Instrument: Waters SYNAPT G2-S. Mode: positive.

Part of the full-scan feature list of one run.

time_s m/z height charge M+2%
656 785.653 2.3e4 1 -
656 797.593 2.1e4 1 -
662 762.601 5.1e4 1 -
662 800.557 1.7e4 1 -
676 589.480 4.5e4 1 -
676 605.455 4.4e4 1 15
676 549.488 4.4e4 1 10
676 655.470 2.4e4 1 19
676 313.273 1.8e4 1 -
676 639.496 1.7e4 1 -
682 811.669 9.9e4 1 12
682 849.625 2.7e4 1 -
682 833.651 2.4e4 1 -
685 788.617 2.6e6 1 8
685 826.572 3.6e5 1 14
685 810.598 2.3e5 1 11
685 184.074 4.5e4 - -
685 785.653 3.1e4 1 -
685 767.499 1.6e4 1 -
699 588.532 5.0e4 1 -
699 604.506 4.3e4 1 -
699 548.540 3.2e4 1 -
711 814.632 2.1e4 1 -
714 261.110 2.2e4 - -
717 631.470 3.8e4 1 17
717 615.495 3.3e4 1 -
717 575.503 2.2e4 1 -
728 301.141 2.1e4 - -
734 641.512 1.5e4 1 -
737 657.486 2.2e4 1 -
807 667.478 2.2e4 2 -
807 645.466 2.2e4 2 -
807 689.492 1.8e4 2 -
807 601.439 1.8e4 2 -
807 579.428 1.5e4 2 -
810 725.521 3.9e4 2 -
810 747.540 3.1e4 2 -
810 623.452 2.2e4 2 -
810 770.048 1.7e4 2 -
810 430.389 1.6e4 1 -
810 791.559 1.5e4 2 -
815 813.684 8.0e5 1 -
815 659.482 7.0e4 2 -
815 637.469 6.3e4 2 -
815 681.494 6.1e4 2 -
815 615.455 5.4e4 2 -
815 703.507 5.2e4 2 -
815 593.441 4.7e4 2 -
815 571.428 3.3e4 2 -
815 549.415 2.4e4 2 -
815 1124.825 1.6e4 1 -
815 1168.851 1.6e4 1 -
815 527.401 1.5e4 2 -
818 787.668 1.8e5 - -
818 591.496 7.2e4 1 -
818 758.221 7.0e4 1 56
818 578.659 3.4e4 1 -
818 607.468 2.5e4 1 -
818 992.746 1.8e4 1 -
818 1080.799 1.7e4 1 -
818 948.719 1.6e4 1 -
818 904.692 1.6e4 - -
818 1036.772 1.5e4 1 -
821 413.266 1.3e5 1 4
821 429.240 4.5e4 1 10
821 149.023 3.5e4 - -
821 816.641 2.3e4 1 -
821 767.599 2.2e4 1 -
821 419.315 1.8e4 1 -
821 860.666 1.6e4 1 -
824 577.519 2.3e5 1 -
824 617.512 2.3e5 1 -
824 667.527 8.6e4 - -
824 633.486 8.2e4 1 -
824 313.273 7.5e4 1 -
824 341.304 4.1e4 - -
824 217.018 3.5e4 - -
827 441.298 1.0e5 1 5
827 339.289 8.9e4 1 -
827 457.272 4.4e4 1 15
827 127.148 2.0e4 - -
827 698.592 1.8e4 1 -
830 338.342 3.9e5 1 3
830 603.534 1.8e5 1 -
830 643.526 1.8e5 1 -
830 659.497 8.7e4 1 18
830 282.279 4.4e4 1 -
830 321.315 2.4e4 1 -
830 455.313 2.2e4 1 -
830 425.326 2.2e4 1 -
830 703.547 2.1e4 1 -
833 815.697 4.0e4 - -
833 588.535 2.5e4 1 -
833 566.556 2.4e4 1 -
833 693.564 2.3e4 1 -
833 469.329 1.8e4 1 -
836 684.570 5.1e4 1 -
836 605.512 1.6e4 1 -
839 640.587 1.7e4 1 -
844 615.579 3.1e4 1 -
